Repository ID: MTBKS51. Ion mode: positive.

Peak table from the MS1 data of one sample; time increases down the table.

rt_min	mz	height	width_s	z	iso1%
1.33	356.148	8.7e1	2	-	-
1.33	182.028	8.0e1	2	-	-
1.33	337.082	6.8e1	3	-	-
1.33	162.073	6.0e1	3	-	-
1.33	115.036	5.2e1	4	-	-
1.34	280.076	6.6e1	9	-	-
1.34	189.035	4.5e1	8	-	-
1.34	205.031	4.1e1	4	-	-
1.34	146.090	3.7e1	2	-	-
1.35	113.962	4.6e1	12	-	-
1.36	175.116	5.1e1	7	-	-
1.36	320.029	3.9e1	3	-	-
1.37	413.949	3.8e1	7	-	-
1.38	141.956	8.7e1	29	-	-
1.38	338.092	3.7e1	8	-	-
1.39	158.961	3.7e1	10	-	-
1.42	346.041	7.4e1	9	-	-
1.45	150.055	1.5e2	7	1	14
1.45	104.051	4.4e1	6	-	-
1.45	346.038	7.1e1	9	-	-
1.45	816.163	4.6e1	7	-	-
1.46	615.159	1.1e2	6	1	32
1.46	133.029	1.1e2	7	-	-
1.46	721.034	9.1e1	5	1	37
1.46	291.058	4.7e1	9	-	-
1.46	413.958	4.5e1	4	-	-
1.46	1027.106	4.1e1	6	-	-
1.47	308.588	1.3e2	5	-	-
1.47	340.074	1.2e2	9	1	14
1.47	290.075	4.6e1	4	-	-
1.47	1640.314	4.3e1	3	-	-
1.47	478.022	4.1e1	5	-	-
1.47	1387.137	3.7e1	4	-	-
1.48	1081.060	6.0e1	6	1	80
1.49	1371.194	4.7e1	6	1	76
1.49	1006.177	4.2e1	5	1	66
1.50	1080.064	9.7e1	4	1	76
1.51	667.114	1.2e2	6	-	-
1.52	1023.129	1.4e2	6	1	45
1.52	542.053	4.1e1	3	-	-
